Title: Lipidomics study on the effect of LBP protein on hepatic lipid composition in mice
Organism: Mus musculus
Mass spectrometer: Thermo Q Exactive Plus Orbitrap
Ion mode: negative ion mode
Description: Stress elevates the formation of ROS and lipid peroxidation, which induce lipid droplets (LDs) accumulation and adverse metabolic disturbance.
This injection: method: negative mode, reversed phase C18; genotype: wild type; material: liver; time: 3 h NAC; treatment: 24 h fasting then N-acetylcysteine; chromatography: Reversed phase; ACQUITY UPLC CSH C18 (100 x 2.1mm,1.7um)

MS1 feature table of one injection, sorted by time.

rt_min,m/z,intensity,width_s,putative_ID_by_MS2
10.14,766.5392,4.6e8,8,
10.14,1534.0856,1.2e7,5,
10.16,792.5544,3.4e7,7,
10.16,1560.0979,1.3e6,7,
10.16,864.6152,1.0e6,8,
10.19,762.5681,5.1e6,7,
10.19,906.6234,4.0e6,7,PC 42:6; C50H88NO8P [M+HCOO]-
10.21,788.5465,2.9e6,40,
10.21,705.5133,1.8e6,4,
10.21,453.3949,1.7e6,5,C28H53O4-
10.21,904.6212,1.2e6,4,
10.21,954.6098,9.6e5,4,
10.23,880.6077,6.3e7,7,
10.23,948.5961,1.2e6,7,
10.23,1602.1464,1.0e6,6,
10.26,789.6162,2.3e6,7,
10.28,856.6078,2.6e7,7,PC 38:3; C46H86NO8P [M+HCOO]-
10.28,788.5821,2.3e6,8,
10.28,924.5977,1.4e6,7,
10.28,1454.8738,1.2e6,5,
10.30,584.5266,7.6e6,7,
10.30,818.5931,2.8e6,12,
10.30,838.5973,9.7e5,7,
10.32,742.5397,1.4e8,7,
10.32,774.5445,1.2e8,7,C45H77NO7P-
10.32,1518.0907,2.4e6,7,
10.32,810.5282,2.0e6,16,
10.32,1486.0859,1.2e6,9,
10.35,750.5445,1.3e7,7,
10.35,800.5605,1.6e6,8,C47H80NO7P [M-H]-
10.35,842.5325,1.4e6,12,C46H78NNaO9P-
10.35,1550.0958,9.8e5,5,
10.37,804.5546,2.3e7,7,
10.37,764.5822,4.4e6,8,
10.39,868.6080,4.1e6,7,PC 39:4; C47H86NO8P [M+HCOO]-
10.41,888.6247,1.2e7,5,
10.41,790.5972,7.4e6,8,
10.46,862.6087,3.8e6,7,
10.48,596.5266,6.4e6,7,C36H70NO5-
10.48,1233.7350,2.0e6,18,
10.48,586.4978,1.9e6,6,
10.48,613.5167,9.9e5,7,
10.50,780.5554,2.6e6,7,
10.50,840.6131,1.6e6,7,C46H86NO7P [M+HCOO]-
10.52,777.5635,5.4e6,9,
10.52,753.5633,1.2e6,5,
10.57,792.5549,1.8e8,6,
10.57,844.6078,5.6e6,7,PC 37:2; C45H86NO8P [M+HCOO]-
10.57,860.5427,3.9e6,8,C46H80NNaO10P-
10.57,1586.1167,2.4e6,6,
10.59,674.5134,4.9e6,7,C37H74NO7P [M-H]-
10.59,818.5691,2.2e6,8,
10.62,768.5552,2.1e7,5,
10.62,882.6234,1.6e7,7,
10.62,906.6238,2.4e6,8,PC 42:6; C50H88NO8P [M+HCOO]-
10.62,836.5436,9.7e5,8,C44H80NNaO10P-
10.66,700.5290,3.9e7,7,C39H75NO7P-
10.66,768.5172,1.1e6,5,
10.68,750.5445,6.9e7,5,C43H78NO7P [M-H]-
10.68,818.5322,1.7e6,8,C44H78NNaO9P-
10.71,776.5603,3.2e7,7,C45H80NO7P [M-H]-
10.71,780.5551,9.8e6,7,
10.71,686.5734,9.6e5,5,C43H76NO5-
10.73,816.6127,9.7e5,8,C44H86NO7P [M+HCOO]-
10.75,726.5448,2.7e7,8,C41H77NO7P-
10.77,806.5924,3.7e7,7,
10.77,874.5799,1.6e6,7,
10.80,829.6451,4.1e6,7,C46H90N2O8P-
10.80,894.6232,1.3e6,7,PC 41:5; C49H88NO8P [M+HCOO]-
10.84,803.6291,1.8e7,7,SM 38:1;O2; C43H87N2O6P [M+HCOO]-
10.86,900.5950,1.9e6,10,
10.89,832.6078,5.5e7,10,
10.89,778.5756,3.6e6,7,C45H82NO7P [M-H]-
10.89,788.5601,1.6e6,6,
10.89,753.5636,1.5e6,7,
10.91,1185.7356,8.5e6,23,
10.91,756.5550,2.8e6,7,PE 37:2; C42H80NO8P [M-H]-
10.93,794.5710,2.0e7,7,
10.93,855.6600,2.0e7,7,SM 42:3;O2; C47H91N2O6P [M+HCOO]-
10.93,816.6212,4.8e6,7,C45H86NO11-
10.93,818.5713,4.8e6,6,
10.98,768.5542,1.4e6,9,
10.98,876.6247,1.2e6,7,
11.00,829.6450,3.7e6,8,SM 40:2;O2; C45H89N2O6P [M+HCOO]-
11.02,858.6235,6.5e6,8,PC 38:2; C46H88NO8P [M+HCOO]-
11.05,681.5123,4.9e6,7,
11.05,868.6522,2.6e6,5,C49H90NO11-
11.05,802.5757,2.0e6,5,
11.05,680.5139,1.1e6,7,
11.05,1207.7178,1.0e6,16,
11.07,728.5594,2.5e6,8,
11.07,649.5533,1.0e6,8,
11.09,610.5414,2.3e8,7,C37H72NO5-
11.09,600.5138,4.6e7,8,
11.09,627.5322,1.5e7,8,
11.09,564.5366,4.2e6,8,
11.09,724.5196,2.8e6,7,
11.09,678.5294,2.4e6,8,
11.09,1138.0673,1.5e6,6,
11.11,776.5604,1.5e7,8,C45H79NO7P-
11.14,718.5397,8.6e6,7,
11.14,806.5692,5.8e6,5,PE 41:5; C46H82NO8P [M-H]-
11.16,707.5284,6.4e6,5,
11.16,752.5603,3.1e6,7,C43H80NO7P [M-H]-
11.16,265.1478,1.6e6,13,
11.16,653.4926,1.4e6,5,
11.16,706.5312,1.3e6,5,
11.16,688.5289,1.2e6,5,C38H75NO7P-
11.16,208.0645,1.0e6,8,
11.18,825.6043,2.0e6,5,
11.20,744.5554,2.4e7,8,
11.20,812.5431,1.7e6,10,
11.23,800.6262,2.5e6,8,C45H86NO10-
11.25,636.5579,5.2e6,6,
11.25,794.5710,4.5e6,7,PE 40:4; C45H82NO8P [M-H]-
11.25,626.5292,1.9e6,6,
11.25,714.5449,1.8e6,7,C40H77NO7P-
11.25,653.5483,1.4e6,7,
11.25,764.5596,1.1e6,6,C44H80NO7P [M-H]-
11.27,662.5739,1.9e6,7,C41H76NO5-
11.27,805.6447,9.6e5,7,SM 38:0;O2; C43H89N2O6P [M+HCOO]-
11.30,906.6352,1.1e7,6,
11.32,852.6575,3.7e6,6,C49H90NO10-
11.32,770.5710,2.6e6,14,PE 38:2; C43H82NO8P [M-H]-
11.32,1482.9054,1.2e6,6,
11.32,842.6296,1.1e6,6,
11.37,688.5889,3.9e6,6,
11.37,843.6616,3.8e6,7,SM 41:2;O2; C46H91N2O6P [M+HCOO]-
11.37,875.6864,1.8e6,8,
11.37,678.5603,9.9e5,6,
11.41,817.6453,5.2e6,7,C45H90N2O8P-
11.41,828.5926,9.7e5,7,
11.43,846.6240,1.1e6,10,PC 37:1; C45H88NO8P [M+HCOO]-
11.46,802.5761,1.4e7,7,
11.46,870.5637,1.0e6,7,C48H82NNaO9P-
11.48,890.6401,1.2e7,5,
11.48,778.5762,1.1e7,7,C45H81NO7P-
11.50,612.5577,5.0e6,7,
11.50,624.5579,2.3e6,7,C38H74NO5-
11.50,602.5299,1.2e6,7,
11.53,792.6131,1.4e6,8,
11.57,843.6605,2.2e6,7,SM 41:2;O2; C46H91N2O6P [M+HCOO]-
11.69,624.5577,6.6e6,7,C38H74NO5-
11.69,614.5291,2.1e6,7,
11.69,641.5482,1.3e6,7,
11.69,738.5357,1.0e6,7,
11.72,702.5447,1.1e7,7,C39H77NO7P-
11.72,1187.7495,2.4e6,29,
11.72,770.5324,9.8e5,7,
11.74,612.5580,1.1e6,6,
11.79,676.5891,9.6e5,7,C42H78NO5-
11.81,728.5603,3.2e7,7,
11.81,778.5761,1.0e7,7,C45H82NO7P [M-H]-
11.81,796.5481,2.1e6,7,C42H80NNaO9P-
11.81,804.5920,1.9e6,10,C47H83NO7P-
11.81,892.6560,1.2e6,6,
11.86,1016.7272,2.7e6,7,C55H102NO15-
11.90,857.6755,1.1e8,7,C48H94N2O8P-
11.90,925.6638,4.2e6,8,C49H95N2NaO10P-
11.90,860.6384,3.0e6,12,
11.90,834.6239,1.8e6,7,PC 36:0; C44H88NO8P [M+HCOO]-
11.90,1670.3526,1.5e6,6,
11.90,797.6523,1.4e6,7,
11.90,214.4189,1.2e6,7,
11.90,657.5127,1.2e6,8,
11.92,990.7111,2.3e6,7,C53H100NO15-
11.97,831.6604,6.7e7,7,
11.97,771.6367,1.0e6,7,
11.97,733.5443,1.0e6,5,
11.99,870.6678,7.7e6,7,C49H92NO11-
11.99,683.5282,3.5e6,7,
11.99,780.5917,3.2e6,5,
11.99,899.6476,3.0e6,8,
12.02,754.5760,4.4e6,7,C43H81NO7P-
12.02,293.1758,1.8e6,23,C17H25O4-
12.06,844.6522,3.9e7,5,C47H90NO11-
12.06,834.6245,4.1e6,7,
12.06,798.6465,3.9e6,5,
12.06,912.6390,3.5e6,7,
12.06,709.5441,3.1e6,5,
12.06,638.5735,3.1e6,7,
12.06,861.6420,1.5e6,18,
12.20,756.5916,1.1e6,7,C43H84NO7P [M-H]-
12.22,664.5892,1.0e7,6,C41H78NO5-
12.22,772.5866,3.5e6,7,PE 38:1; C43H84NO8P [M-H]-
12.22,654.5605,3.1e6,6,
12.22,746.5712,1.5e6,7,
12.22,732.5770,9.9e5,7,C42H79NNaO7-
12.22,871.6677,9.7e5,10,
12.24,638.5733,3.1e7,7,
12.24,628.5448,7.5e6,6,
12.24,655.5638,5.2e6,6,
12.24,752.5507,3.0e6,7,
12.24,706.5608,3.0e6,7,
12.27,854.6732,1.4e7,7,C49H92NO10-
12.27,922.6612,1.9e6,7,C50H93NNaO12-
12.31,859.6909,3.4e6,7,
12.34,690.6043,6.0e7,7,C43H80NO5-
12.34,680.5761,8.5e6,7,
12.34,828.6578,7.6e6,7,
12.34,707.5947,4.9e6,7,
12.34,758.5920,4.2e6,7,
12.34,804.5822,4.0e6,7,
12.34,896.6446,1.0e6,7,
12.40,664.5892,1.5e7,6,C41H78NO5-
12.40,654.5606,2.9e6,6,
12.40,833.6758,2.2e6,7,SM 40:0;O2; C45H93N2O6P [M+HCOO]-
12.40,732.5767,1.6e6,7,
12.40,778.5662,1.5e6,7,
12.40,656.5586,1.0e6,6,
12.45,871.6927,1.4e6,7,
12.45,1004.7269,1.3e6,7,
12.52,845.6758,3.0e7,7,C46H93N2O6P [M+HCOO]-
12.54,913.6637,2.7e6,8,
12.61,858.6680,9.5e6,7,
12.61,926.6559,1.2e6,7,
12.61,848.6390,1.2e6,5,
12.66,640.5892,3.9e6,7,
12.66,630.5606,9.6e5,6,
12.71,710.6311,2.9e6,6,C43H84NO6-
12.71,830.6735,1.0e6,7,C47H92NO10-
12.73,692.6204,1.1e6,7,C43H82NO5-
12.75,678.6045,1.0e7,7,C42H80NO5-
12.75,668.5762,2.8e6,7,
12.75,792.5826,1.7e6,7,
12.75,695.5948,1.7e6,7,
12.75,746.5924,1.4e6,7,
12.75,684.6158,1.0e6,7,C41H82NO6-
12.80,730.5763,1.5e6,7,
12.82,652.5892,7.8e6,6,
12.82,642.5605,2.4e6,6,
12.82,766.5678,1.5e6,6,
12.82,720.5765,1.3e6,6,
12.87,842.6732,3.5e6,7,C48H92NO10-
12.87,756.5917,1.1e6,11,
12.94,695.5947,1.8e6,7,
12.94,792.5831,1.0e6,6,
12.94,746.5923,1.0e6,6,C43H81NNaO7-
12.96,678.6045,1.0e7,7,C42H80NO5-
12.96,668.5763,3.5e6,7,
12.96,1007.7336,1.7e6,8,
12.96,670.5747,1.2e6,7,
12.99,1018.7426,2.4e6,7,C55H104NO15-
12.99,685.5439,1.9e6,7,
12.99,1033.7489,1.7e6,7,
12.99,265.1478,1.1e6,7,
13.04,888.6707,1.1e6,8,PC 40:1; C48H94NO8P [M+HCOO]-
13.06,859.6914,4.9e7,7,
13.06,927.6794,4.0e6,9,C49H97N2NaO10P-
13.13,872.6833,4.9e7,6,C49H94NO11-
13.13,940.6714,6.0e6,6,C50H95NNaO13-
13.13,826.6778,3.8e6,6,C48H93NO9 [M-H]-
13.13,862.6554,3.8e6,7,
13.13,889.6737,1.7e6,7,
13.27,692.6198,2.0e8,7,C43H82NO5-
13.27,682.5920,2.0e7,7,
13.27,709.6102,9.2e6,7,
13.27,760.6075,6.9e6,8,C44H81F3NO5-
13.27,806.5978,5.5e6,8,
13.27,646.6145,2.9e6,6,C42H80NO3-
13.27,731.6303,1.3e6,7,
13.36,666.6046,8.7e7,7,C41H80NO5-
13.36,656.5764,1.0e7,8,
13.36,780.5820,4.5e6,8,
13.36,734.5921,4.2e6,8,C42H81NNaO7-
13.36,620.5991,1.3e6,7,
13.38,856.6888,2.1e7,6,C49H94NO10-
13.38,924.6768,2.9e6,6,C50H95NNaO12-
13.38,846.6599,2.0e6,7,
13.45,861.7064,1.5e6,8,C48H98N2O8P-
13.52,874.7008,4.1e6,7,
13.56,873.7077,1.6e6,9,
13.64,694.6354,5.9e6,7,C43H84NO5-
13.64,886.6994,1.5e6,7,C50H96NO11-
13.66,1009.7491,1.9e6,9,C58H106O11P-
13.66,684.6078,1.4e6,6,
13.66,808.6133,1.2e6,7,
13.68,680.6203,3.2e6,7,C42H82NO5-
13.68,670.5921,9.6e5,7,
13.71,668.6205,3.7e6,6,C41H82NO5-
13.71,658.5925,9.9e5,6,
13.73,858.7050,1.8e6,6,
13.78,706.6362,2.7e6,6,C44H84NO5-
13.80,712.6467,1.4e6,7,
13.80,1035.7651,1.0e6,7,
13.85,680.6198,5.0e7,7,C42H82NO5-
13.85,670.5920,1.1e7,7,
13.85,794.5977,5.4e6,7,
13.85,697.6103,5.3e6,7,
13.85,748.6074,4.2e6,7,
14.01,916.7023,2.2e6,7,PC 42:1; C50H98NO8P [M+HCOO]-
14.20,682.6360,1.0e6,7,C42H84NO5-
14.30,828.6496,1.2e6,6,
14.34,694.6354,7.9e7,7,C43H84NO5-
14.34,648.6302,1.1e6,7,
14.37,684.6075,1.2e7,7,
14.37,808.6135,6.2e6,8,
14.37,711.6260,6.2e6,8,
14.37,762.6233,4.8e6,8,C44H85NNaO7-
14.43,1543.9644,1.3e6,11,
14.46,1037.7806,9.7e5,8,
14.65,708.6517,1.1e6,6,C44H86NO5-
14.67,696.6514,2.2e6,6,C43H86NO5-
14.69,1445.9495,1.1e6,17,
14.79,1495.9642,9.9e6,11,
14.79,1517.9466,1.2e6,13,
14.81,708.6516,3.1e6,7,C44H86NO5-
14.93,1521.9790,1.2e6,11,
15.02,1471.9610,2.0e6,22,
15.04,1421.9494,4.1e6,10,
15.09,723.4793,2.5e6,7,
15.11,1447.9641,4.6e7,11,
15.11,1469.9464,2.0e6,21,
15.23,1473.9793,5.6e6,15,
15.23,1497.9789,4.2e6,14,
15.46,1423.9648,2.5e6,14,
15.49,1449.9785,1.8e7,14,
15.58,1475.9945,4.1e6,14,
15.60,1500.9961,9.6e5,38,
15.82,1425.9798,1.4e6,15,
15.86,1452.9985,5.1e6,15,
15.89,1478.0095,2.3e6,15,
15.91,231.9313,4.0e6,42,
19.32,257.8189,9.6e5,125,
19.88,248.9730,2.5e6,623,
20.84,249.9778,3.9e6,4,
20.84,235.9257,2.9e6,6,
20.84,225.8970,1.6e6,7,
20.84,352.8535,9.9e5,4,
